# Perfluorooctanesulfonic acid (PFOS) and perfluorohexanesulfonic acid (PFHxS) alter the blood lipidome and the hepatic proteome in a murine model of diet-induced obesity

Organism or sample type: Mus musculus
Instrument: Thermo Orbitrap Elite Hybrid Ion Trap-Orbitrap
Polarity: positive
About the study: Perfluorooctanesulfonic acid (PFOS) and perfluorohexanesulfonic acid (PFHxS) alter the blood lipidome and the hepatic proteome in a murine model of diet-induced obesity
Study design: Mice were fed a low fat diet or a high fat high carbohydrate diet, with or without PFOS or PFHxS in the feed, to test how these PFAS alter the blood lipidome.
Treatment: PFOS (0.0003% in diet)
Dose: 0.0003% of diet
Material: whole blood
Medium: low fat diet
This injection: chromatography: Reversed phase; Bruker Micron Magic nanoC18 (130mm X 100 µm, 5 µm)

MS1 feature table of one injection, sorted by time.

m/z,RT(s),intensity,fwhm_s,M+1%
653.425,2076,1.7e3,108,-
365.320,2076,1.7e3,100,-
765.968,2076,1.4e3,69,-
491.085,2076,1.2e3,34,-
490.088,2079,3.5e3,131,-
423.235,2079,2.3e3,109,-
427.282,2079,2.0e3,102,-
369.125,2079,1.8e3,97,-
361.266,2079,1.6e3,75,-
350.088,2079,1.6e3,107,-
459.079,2079,1.2e3,29,-
426.358,2079,1.0e3,27,-
504.118,2082,2.6e4,11,24
373.081,2082,5.2e3,197,-
742.493,2082,3.2e3,249,48
443.277,2082,2.9e3,183,-
721.941,2082,2.1e3,194,-
429.261,2082,1.5e3,139,-
374.102,2082,1.4e3,20,-
658.471,2082,1.3e3,46,-
786.519,2085,3.3e3,178,-
441.177,2085,2.2e3,12,-
559.323,2085,1.6e3,154,-
520.339,2085,1.4e3,22,-
564.089,2088,1.2e3,27,-
654.440,2088,1.2e3,37,-
538.349,2088,1.2e3,29,-
457.129,2088,1.1e3,19,-
792.477,2088,1.1e3,20,-
762.196,2088,1.1e3,26,-
504.345,2088,1.1e3,20,-
433.292,2091,2.3e3,115,-
453.173,2091,1.4e3,19,-
427.068,2091,1.2e3,43,-
623.409,2091,1.1e3,19,-
435.134,2094,4.2e3,11,-
715.923,2094,2.0e3,49,-
419.228,2094,1.4e3,35,-
642.513,2094,1.3e3,92,-
957.544,2094,1.3e3,29,-
403.246,2095,5.7e3,113,23
518.323,2095,4.4e3,70,37
501.086,2095,3.8e3,92,-
669.419,2095,2.5e3,45,69
439.230,2095,2.2e3,59,-
605.857,2095,1.9e3,31,-
594.867,2095,1.9e3,39,-
661.407,2095,1.9e3,29,-
663.383,2095,1.6e3,25,-
394.228,2095,1.4e3,16,-
384.329,2095,1.3e3,45,-
763.429,2095,1.3e3,105,-
500.313,2097,3.0e3,72,-
557.172,2097,2.7e3,144,-
672.398,2097,2.2e3,32,-
647.407,2097,2.1e3,29,-
615.369,2097,2.0e3,233,-
696.920,2097,1.9e3,32,-
586.354,2097,1.9e3,32,75
641.370,2097,1.5e3,20,-
603.380,2097,1.4e3,28,-
581.367,2097,1.4e3,26,-
613.337,2097,1.1e3,28,-
425.157,2099,2.0e4,13,-
389.171,2099,7.9e3,8,-
630.379,2099,3.5e3,38,63
616.880,2099,2.4e3,32,62
625.393,2099,2.3e3,36,-
716.424,2099,2.3e3,20,-
718.432,2099,2.2e3,26,70
564.341,2099,1.9e3,32,-
630.348,2099,1.8e3,25,-
726.945,2099,1.5e3,38,-
441.104,2099,1.5e3,30,-
439.088,2099,1.3e3,78,-
575.103,2102,3.2e3,89,-
682.918,2102,3.2e3,38,49
608.366,2102,3.0e3,29,66
447.271,2102,2.4e3,29,-
481.262,2102,2.1e3,100,-
364.912,2102,1.8e3,141,-
674.374,2102,1.7e3,26,-
735.459,2102,1.7e3,32,-
387.235,2102,1.6e3,99,-
525.287,2102,1.6e3,119,-
569.313,2102,1.6e3,97,-
736.431,2102,1.4e3,32,-
502.087,2102,1.2e3,36,-
1045.597,2102,1.1e3,12,-
532.113,2103,4.1e3,9,-
638.893,2103,3.5e3,29,55
660.906,2103,3.5e3,36,-
652.392,2103,3.4e3,32,69
674.406,2103,3.4e3,32,66
649.884,2103,3.1e3,39,73
696.418,2103,3.0e3,35,-
704.932,2103,2.5e3,29,67
631.351,2103,2.5e3,110,-
691.432,2103,2.5e3,26,79
713.446,2103,2.4e3,35,72
